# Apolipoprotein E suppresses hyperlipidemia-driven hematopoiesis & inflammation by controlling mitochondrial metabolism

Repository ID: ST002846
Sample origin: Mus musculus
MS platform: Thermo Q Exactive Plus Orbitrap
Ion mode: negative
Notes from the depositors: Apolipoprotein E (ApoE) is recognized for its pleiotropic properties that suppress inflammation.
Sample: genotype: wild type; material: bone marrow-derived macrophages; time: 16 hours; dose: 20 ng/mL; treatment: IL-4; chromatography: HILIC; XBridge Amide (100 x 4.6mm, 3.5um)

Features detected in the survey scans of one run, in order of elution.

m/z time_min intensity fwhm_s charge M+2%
297.102 6.28 7.7e4 99 - -
260.974 6.28 7.1e4 22 - -
148.062 6.28 6.7e4 17 - -
127.004 6.28 6.3e4 14 - -
401.087 6.28 6.0e4 9 - -
121.944 6.28 5.8e4 14 - -
193.028 6.28 5.7e4 14 - -
203.129 6.31 8.1e5 49 - -
217.072 6.31 6.9e5 34 1 -
127.077 6.31 5.6e5 37 - -
116.026 6.31 2.2e5 29 - -
202.109 6.31 2.1e5 32 - -
238.994 6.31 2.0e5 80 - -
141.023 6.31 1.5e5 41 - -
398.105 6.31 1.5e5 31 - -
137.025 6.31 1.5e5 35 - -
225.044 6.31 1.4e5 27 - -
277.033 6.31 1.3e5 27 - -
363.112 6.31 1.3e5 20 - -
235.119 6.31 1.0e5 43 - -
337.133 6.31 1.0e5 44 - -
342.079 6.31 9.5e4 27 - -
253.039 6.31 9.1e4 14 - -
140.842 6.31 9.1e4 34 - -
293.028 6.31 8.3e4 20 - -
302.065 6.31 7.3e4 10 - -
314.084 6.31 7.2e4 22 - -
327.068 6.31 7.2e4 15 - -
119.025 6.31 7.0e4 68 - -
120.017 6.31 6.7e4 97 - -
314.981 6.31 6.6e4 36 - -
201.026 6.34 1.3e6 75 1 -
134.047 6.34 1.2e6 20 1 -
201.077 6.34 6.5e5 60 1 -
175.062 6.34 5.4e5 39 - -
85.030 6.34 4.2e5 97 - -
87.045 6.34 4.0e5 31 - -
113.061 6.34 3.2e5 36 - -
295.086 6.34 2.5e5 31 - -
329.047 6.34 2.3e5 29 - -
101.024 6.34 2.2e5 116 - -
195.088 6.34 1.9e5 24 - -
399.090 6.34 1.6e5 15 - -
293.070 6.34 1.6e5 29 - -
158.911 6.34 1.3e5 60 - -
170.024 6.34 1.0e5 15 - -
232.925 6.34 9.1e4 87 - -
119.040 6.34 8.8e4 56 - -
277.096 6.34 8.2e4 37 - -
267.055 6.34 6.8e4 12 - -
122.986 6.34 6.3e4 29 - -
179.039 6.37 1.3e6 87 1 -
119.017 6.37 9.8e5 112 1 -
120.038 6.37 5.2e5 254 - -
172.958 6.37 3.6e5 92 - -
98.025 6.37 3.6e5 29 - -
261.135 6.37 2.9e5 48 - -
275.036 6.37 2.9e5 32 - -
151.061 6.37 2.5e5 24 - -
128.010 6.37 1.7e5 102 - -
99.009 6.37 1.6e5 35 - -
141.013 6.37 1.5e5 14 - -
127.002 6.37 1.5e5 46 - -
359.172 6.37 1.5e5 41 - -
171.043 6.37 1.2e5 15 - -
153.067 6.37 1.1e5 29 - -
319.008 6.37 9.1e4 19 - -
233.067 6.37 9.0e4 34 - -
141.080 6.37 7.6e4 71 - -
281.107 6.37 7.3e4 22 - -
224.033 6.37 7.2e4 17 - -
97.066 6.37 7.1e4 48 - -
141.063 6.37 6.9e4 71 - -
204.052 6.37 5.9e4 10 - -
131.035 6.39 8.4e5 25 - -
241.031 6.39 7.6e5 27 - -
189.077 6.39 7.4e5 43 1 -
143.035 6.39 5.8e5 36 - -
250.982 6.39 5.5e5 31 - -
215.015 6.39 4.6e5 102 - -
233.103 6.39 3.4e5 37 - -
189.041 6.39 3.4e5 34 - -
243.028 6.39 3.0e5 87 - -
169.051 6.39 2.9e5 56 - -
252.979 6.39 2.1e5 31 - -
240.028 6.39 1.7e5 17 - -
158.046 6.39 1.5e5 53 - -
188.057 6.39 1.4e5 15 - -
273.057 6.39 1.3e5 15 - -
114.020 6.39 1.2e5 46 - -
300.068 6.39 1.2e5 32 - -
113.025 6.39 1.2e5 47 - -
192.968 6.39 1.2e5 20 - -
300.040 6.39 1.2e5 20 - -
99.045 6.39 1.1e5 56 - -
235.974 6.39 1.1e5 83 - -
196.995 6.39 1.0e5 49 - -
323.118 6.39 9.8e4 48 - -
154.051 6.39 9.5e4 58 - -
271.042 6.39 9.1e4 29 - -
176.101 6.39 8.5e4 48 - -
170.046 6.39 8.4e4 29 - -
177.041 6.39 8.1e4 15 - -
184.039 6.39 7.0e4 12 - -
249.098 6.39 6.7e4 46 - -
243.010 6.39 6.4e4 15 - -
125.036 6.39 6.1e4 37 - -
149.028 6.39 5.8e4 31 - -
175.025 6.39 5.6e4 14 - -
242.025 6.39 5.4e4 10 - -
208.935 6.42 9.6e5 15 - -
277.008 6.42 8.8e5 22 1 65
173.005 6.42 6.7e5 20 - -
136.008 6.42 6.3e5 37 - -
161.046 6.42 6.1e5 19 - -
125.900 6.42 4.8e5 44 - -
210.932 6.42 4.1e5 17 - -
130.958 6.42 3.5e5 92 - -
83.025 6.42 3.4e5 47 - -
175.002 6.42 2.7e5 22 - -
279.039 6.42 2.4e5 10 - -
127.898 6.42 2.2e5 32 - -
190.971 6.42 1.6e5 20 - -
141.012 6.42 1.6e5 39 - -
145.015 6.42 1.5e5 39 - -
286.912 6.42 1.5e5 17 - -
132.955 6.42 1.4e5 87 - -
238.049 6.42 1.4e5 19 - -
283.029 6.42 9.0e4 54 - -
209.934 6.42 8.6e4 31 - -
135.032 6.42 8.2e4 20 - -
259.041 6.42 7.4e4 19 - -
243.046 6.42 7.1e4 15 - -
156.984 6.42 7.0e4 97 - -
140.972 6.42 6.6e4 76 - -
329.198 6.42 6.2e4 17 - -
326.111 6.42 5.3e4 14 - -
170.083 6.42 5.2e4 17 - -
94.981 6.45 1.2e6 25 - -
192.067 6.45 1.1e6 15 1 -
122.976 6.45 1.0e6 32 - -
136.892 6.45 5.6e5 8 - -
135.971 6.45 3.6e5 75 - -
169.834 6.45 3.4e5 7 - -
156.998 6.45 2.4e5 61 - -
135.895 6.45 2.2e5 7 - -
171.832 6.45 1.7e5 7 - -
170.997 6.45 1.6e5 12 - -
194.906 6.45 1.6e5 8 - -
236.953 6.45 1.1e5 19 - -
281.002 6.45 1.0e5 31 - -
259.083 6.45 1.0e5 51 - -
180.088 6.45 9.3e4 80 - -
117.929 6.45 9.3e4 35 - -
375.167 6.45 8.3e4 29 - -
297.112 6.45 8.2e4 12 - -
140.954 6.45 7.5e4 61 - -
184.098 6.45 7.5e4 48 - -
343.141 6.45 7.4e4 39 - -
115.004 6.45 6.9e4 7 - -
215.033 6.45 5.9e4 10 - -
130.059 6.48 3.1e5 34 - -
273.135 6.48 2.6e5 65 - -
314.125 6.48 2.5e5 8 - -
287.150 6.48 1.8e5 29 - -
168.837 6.48 1.4e5 17 - -
270.985 6.48 1.4e5 10 - -
228.044 6.48 1.4e5 8 - -
275.150 6.48 1.1e5 70 - -
251.069 6.48 1.0e5 20 - -
236.972 6.48 8.4e4 78 - -
297.135 6.48 8.0e4 10 - -
209.040 6.48 7.5e4 15 - -
239.060 6.48 7.3e4 12 - -
235.061 6.48 6.8e4 10 - -
137.987 6.48 6.7e4 36 - -
258.135 6.48 6.6e4 24 - -
191.108 6.48 6.4e4 27 - -
119.170 6.48 6.2e4 25 - -
331.177 6.48 5.8e4 19 - -
201.041 6.48 5.1e4 14 - -
170.833 6.51 2.6e5 22 - -
207.043 6.51 2.0e5 24 - -
167.072 6.51 1.8e5 24 - -
96.970 6.51 1.2e5 17 - -
141.013 6.51 1.2e5 10 - -
299.151 6.51 9.3e4 51 - -
303.145 6.51 9.1e4 68 - -
255.088 6.51 8.6e4 15 - -
119.032 6.51 7.6e4 109 - -
158.939 6.54 1.1e6 25 - -
234.976 6.54 2.5e5 92 - -
329.161 6.54 9.5e4 54 - -
313.166 6.54 8.8e4 12 - -
169.878 6.54 8.5e4 22 - -
167.878 6.54 7.6e4 27 - -
237.054 6.54 7.1e4 10 - -
118.030 6.54 7.0e4 58 - -
327.146 6.54 6.4e4 15 - -
343.177 6.54 5.9e4 25 - -
118.899 6.54 5.1e4 25 - -
526.166 6.56 4.1e5 19 1 -
189.862 6.56 2.9e5 17 - -
191.858 6.56 2.0e5 15 - -
285.038 6.56 2.0e5 20 - -
172.830 6.56 1.1e5 22 - -
321.015 6.56 9.6e4 19 - -
373.151 6.56 8.3e4 49 - -
190.860 6.56 8.1e4 15 - -
299.114 6.56 6.6e4 12 - -
258.976 6.56 5.6e4 14 - -
159.939 6.59 5.1e5 20 - -
193.033 6.59 1.8e5 14 - -
315.145 6.59 1.3e5 24 - -
193.854 6.59 8.2e4 15 - -
287.035 6.59 7.6e4 19 - -
161.063 6.59 6.1e4 15 - -
97.041 6.59 5.8e4 37 - -
192.857 6.59 5.5e4 14 - -
179.035 6.62 6.6e5 20 - -
271.119 6.62 4.8e5 15 1 -
243.160 6.62 2.8e5 22 - -
126.905 6.62 2.5e5 37 - -
161.936 6.62 2.5e5 17 - -
165.020 6.62 1.8e5 27 - -
373.081 6.62 1.3e5 22 - -
178.018 6.62 1.2e5 12 - -
113.055 6.62 1.0e5 22 - -
242.962 6.62 1.0e5 15 - -
180.034 6.62 9.4e4 24 - -
115.021 6.62 8.9e4 15 - -
265.112 6.62 6.1e4 20 - -
233.046 6.65 1.1e6 12 - -
165.039 6.65 9.2e5 15 - -
253.076 6.65 3.7e5 19 - -
137.991 6.65 3.4e5 17 - -
173.024 6.65 2.9e5 12 - -
271.155 6.65 2.1e5 25 - -
225.005 6.65 1.7e5 12 - -
204.943 6.65 1.6e5 15 - -
231.053 6.65 1.6e5 12 - -
198.089 6.65 1.4e5 17 - -
252.998 6.65 1.4e5 15 - -
199.009 6.65 1.4e5 19 - -
235.042 6.65 1.3e5 12 - -
196.029 6.65 1.3e5 10 - -
317.142 6.65 1.1e5 17 - -
149.024 6.65 1.0e5 12 - -
349.037 6.65 8.5e4 14 - -
303.124 6.65 8.2e4 8 - -
107.022 6.65 8.0e4 14 - -
147.028 6.65 7.8e4 8 - -
203.946 6.65 7.7e4 20 - -
287.114 6.65 7.6e4 60 - -
235.081 6.65 6.9e4 10 - -
89.013 6.65 6.5e4 13 - -
144.046 6.65 6.4e4 19 - -
223.081 6.65 6.4e4 10 - -
268.094 6.65 6.2e4 12 - -
156.945 6.65 6.0e4 15 - -
142.925 6.65 5.2e4 10 - -
261.042 6.68 9.7e5 10 - -
232.049 6.68 7.6e5 12 - -
131.014 6.68 5.4e5 12 - -
164.984 6.68 5.4e5 24 - -
130.017 6.68 4.2e5 10 - -
175.021 6.68 4.2e5 12 - -
174.024 6.68 3.7e5 10 - -
164.042 6.68 3.5e5 15 - -
103.025 6.68 3.3e5 14 - -
260.046 6.68 2.8e5 10 - -
216.039 6.68 2.8e5 10 - -
231.066 6.68 2.5e5 10 - -
306.046 6.68 2.4e5 10 - -
191.035 6.68 2.4e5 14 - -
172.028 6.68 1.9e5 12 - -
203.023 6.68 1.9e5 73 - -
309.102 6.68 1.8e5 17 - -
163.024 6.68 1.8e5 22 - -
208.991 6.68 1.8e5 24 - -
305.049 6.68 1.7e5 8 - -
190.038 6.68 1.6e5 14 - -
202.039 6.68 1.5e5 14 - -
307.042 6.68 1.5e5 12 - -
230.070 6.68 1.5e5 12 - -
252.002 6.68 1.3e5 15 - -
173.028 6.68 1.1e5 8 - -
139.987 6.68 1.0e5 20 - -
234.045 6.68 1.0e5 7 - -
296.009 6.68 9.4e4 12 - -
301.130 6.68 8.9e4 56 - -
120.977 6.68 8.8e4 20 - -
297.005 6.68 8.3e4 8 - -
95.025 6.68 6.7e4 44 - -
375.077 6.68 6.6e4 19 - -
277.053 6.68 5.7e4 7 - -
130.041 6.68 5.5e4 24 - -
139.052 6.68 5.2e4 20 - -
120.035 6.70 8.2e5 24 - -
103.040 6.70 4.3e5 15 - -
161.843 6.70 2.6e5 17 - -
203.035 6.70 2.4e5 14 - -
159.845 6.70 2.3e5 17 - -
192.035 6.70 1.3e5 14 - -
217.051 6.70 1.2e5 10 - -
304.053 6.70 1.0e5 8 - -
224.009 6.70 7.5e4 15 - -
260.080 6.70 6.6e4 7 - -
168.832 6.73 1.1e6 14 - -
285.135 6.73 6.2e5 19 1 -
163.988 6.73 2.7e5 22 - -
170.830 6.73 1.4e5 17 - -
216.054 6.73 9.7e4 10 - -
261.077 6.73 6.9e4 14 - -
60.020 6.73 5.3e4 14 - -
137.036 6.76 1.0e6 12 1 -
158.083 6.76 6.3e5 49 - -
173.046 6.76 6.1e5 14 - -
423.124 6.76 3.0e5 7 - -
176.039 6.76 2.9e5 10 - -
226.000 6.76 2.6e5 8 - -
301.166 6.76 2.3e5 27 - -
188.093 6.76 2.2e5 8 - -
159.030 6.76 1.9e5 10 - -
225.090 6.76 1.5e5 10 - -
96.970 6.76 1.5e5 10 - -
247.061 6.76 1.5e5 15 - -
239.106 6.76 1.3e5 37 - -
246.065 6.76 1.1e5 10 - -
188.036 6.76 9.9e4 8 - -
459.101 6.76 9.9e4 7 - -
170.046 6.76 7.7e4 9 - -
299.187 6.76 7.6e4 19 - -
135.895 6.79 1.3e6 7 - -
139.998 6.79 1.1e6 8 - -
168.067 6.79 9.6e5 19 1 -
160.842 6.79 9.3e5 24 - -
116.973 6.79 9.0e5 29 - -
162.840 6.79 8.6e5 22 - -
132.900 6.79 5.0e5 7 - -
132.947 6.79 4.6e5 27 - -
137.892 6.79 4.0e5 7 - -
257.176 6.79 4.0e5 8 - -
315.182 6.79 3.8e5 8 - -
197.808 6.79 3.7e5 7 - -
118.970 6.79 3.0e5 26 - -
217.011 6.79 2.8e5 54 - -
195.811 6.79 2.7e5 7 - -
152.003 6.79 2.4e5 16 - -
197.023 6.79 2.2e5 40 - -
153.869 6.79 2.0e5 7 - -
181.051 6.79 2.0e5 8 - -
180.860 6.79 1.9e5 12 - -
199.805 6.79 1.9e5 5 - -
192.959 6.79 1.8e5 17 - -
178.859 6.79 1.6e5 12 - -
177.860 6.79 1.6e5 10 - -
207.995 6.79 1.5e5 22 - -
223.075 6.79 1.4e5 19 - -
357.062 6.79 1.4e5 12 - -
174.861 6.79 1.3e5 10 - -
176.981 6.79 1.3e5 16 - -
237.054 6.79 1.3e5 9 - -
215.033 6.79 1.1e5 53 - -
186.114 6.79 1.1e5 27 - -
139.001 6.79 1.1e5 10 - -
150.887 6.79 1.1e5 7 - -
219.009 6.79 1.1e5 19 - -
166.861 6.79 9.9e4 7 - -
199.020 6.79 9.6e4 14 - -
284.005 6.79 9.5e4 22 - -
176.859 6.79 8.8e4 9 - -
152.884 6.79 8.4e4 7 - -
184.832 6.79 8.4e4 9 - -
168.858 6.79 8.3e4 7 - -
179.861 6.79 7.5e4 7 - -
313.167 6.79 7.0e4 7 - -
150.056 6.79 6.7e4 21 - -
199.001 6.79 6.3e4 31 - -
244.968 6.79 5.6e4 14 - -
243.008 6.79 5.6e4 9 - -
194.906 6.79 5.2e4 10 - -
200.961 6.82 9.7e5 12 1 31
132.887 6.82 4.8e5 21 1 -
199.965 6.82 4.8e5 12 - -
218.971 6.82 1.9e5 12 - -
278.938 6.82 1.6e5 45 - -
152.937 6.82 1.5e5 37 - -
168.914 6.82 1.4e5 31 - -
217.975 6.82 1.0e5 12 - -
286.969 6.82 8.8e4 27 - -
220.968 6.82 7.3e4 9 - -
182.835 6.82 6.7e4 9 - -
128.892 6.84 1.2e6 21 1 -
173.968 6.84 8.5e5 14 - -
96.922 6.84 2.1e5 48 - -
112.896 6.84 1.9e5 40 - -
277.942 6.84 9.3e4 40 - -
280.935 6.84 5.7e4 47 - -
198.968 6.84 5.3e4 10 - -
